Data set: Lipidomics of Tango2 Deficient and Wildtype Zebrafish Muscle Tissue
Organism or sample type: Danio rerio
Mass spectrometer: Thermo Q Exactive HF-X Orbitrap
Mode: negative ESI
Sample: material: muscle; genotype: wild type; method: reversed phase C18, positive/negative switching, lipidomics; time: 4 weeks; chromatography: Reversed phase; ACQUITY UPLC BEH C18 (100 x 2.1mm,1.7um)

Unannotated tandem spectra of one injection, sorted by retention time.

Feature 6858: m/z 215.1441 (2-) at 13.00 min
m/z (Th)     I(rel)
106.4013     5
116.9956     8
125.8724     100
126.8803     9
128.9950     17
130.4288     5
153.1274     7
154.5320     5
157.8625     29
159.0421     10
164.9952     6
166.9921     33
170.8707     6
182.8591     56
194.9877     61
195.0070     11
197.1182     10
219.0691     23

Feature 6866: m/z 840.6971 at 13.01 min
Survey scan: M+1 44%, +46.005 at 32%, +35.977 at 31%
m/z (Th)     I(rel)
59.0128      100
60.9446      22
71.0128      38
78.9584      18
89.0235      73
101.0235     31
113.0235     19
119.0343     26
128.8376     9
152.9954     11
157.8445     10
168.0424     11
379.3605     13
519.1619     12
660.6291     17

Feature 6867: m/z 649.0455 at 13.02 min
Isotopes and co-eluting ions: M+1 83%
m/z (Th)     I(rel)
53.9688      1
60.9441      2
60.9472      3
61.0496      1
62.9997      1
92.9962      1
100.9054     1
112.0364     1
213.0148     3
217.8274     1
367.0199     2
387.0223     2
435.0229     21
580.0512     3
629.0391     4
649.0461     100

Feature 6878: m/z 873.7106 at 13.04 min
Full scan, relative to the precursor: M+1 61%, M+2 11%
m/z (Th)     I(rel)
60.9443      11
71.0132      10
78.9581      100
89.0233      34
101.0235     13
114.8782     7
119.0344     8
168.0428     85
701.9089     12
813.6821     37

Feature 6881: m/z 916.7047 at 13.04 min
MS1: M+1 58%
m/z (Th)     I(rel)
74.8819      7
78.9579      7
113.1087     7
235.2928     7
255.2338     100
281.2490     47
367.3616     10
393.3740     33
480.8218     8
702.0276     11
795.1179     8

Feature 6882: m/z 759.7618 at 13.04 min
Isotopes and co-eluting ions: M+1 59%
m/z (Th)     I(rel)
60.9416      6
103.9195     5
114.1476     3
125.8728     20
141.8673     6
142.8754     40
147.9250     4
157.8618     5
159.8782     4
175.9194     5
255.2321     3
281.2502     6
702.0672     4
759.7612     100

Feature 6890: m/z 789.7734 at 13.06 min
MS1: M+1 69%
m/z (Th)     I(rel)
60.9451      12
66.0035      5
78.9580      17
152.9948     15
245.9989     5
281.2473     9
283.2654     22
284.2678     11
330.0432     6
459.1120     6
702.1451     8
771.7615     19
789.7722     100

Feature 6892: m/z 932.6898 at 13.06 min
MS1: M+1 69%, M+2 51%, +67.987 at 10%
m/z (Th)     I(rel)
78.9583      9
208.9755     7
281.2490     100
393.3229     7
393.3713     33
702.4792     13
702.5941     9
824.2547     8
882.7031     12

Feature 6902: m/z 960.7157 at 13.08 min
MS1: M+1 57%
m/z (Th)     I(rel)
96.9588      92
414.1679     41
701.8093     87
775.2264     39
841.2380     45
863.7395     41
960.7131     100

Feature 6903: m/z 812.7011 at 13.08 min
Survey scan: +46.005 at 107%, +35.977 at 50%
m/z (Th)     I(rel)
59.0128      100
60.9461      74
68.0895      26
70.0373      24
71.0126      39
78.9581      33
89.0233      54
101.0229     31
152.9948     33
162.8380     53
168.0424     23
283.2651     37
353.1984     29
449.0897     28
702.7141     40
782.0834     25

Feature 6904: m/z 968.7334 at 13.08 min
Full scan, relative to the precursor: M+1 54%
m/z (Th)     I(rel)
96.9592      12
97.0114      13
133.1326     7
141.9685     6
205.9500     7
273.1907     7
279.2359     6
281.2495     100
344.0930     6
376.8174     6
419.3907     30
444.8260     7
551.5500     8
714.3751     7
829.0772     7
908.7095     9

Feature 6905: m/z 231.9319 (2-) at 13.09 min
m/z (Th)     I(rel)
60.9443      9
84.9377      25
99.9249      86
100.9326     42
113.9404     9
115.9198     61
116.9277     43
127.8694     12
129.9357     32
142.9437     36
143.9514     44
144.9229     24
147.9460     12
157.9308     10
175.9415     100
186.9337     47
187.9417     66
218.9239     8
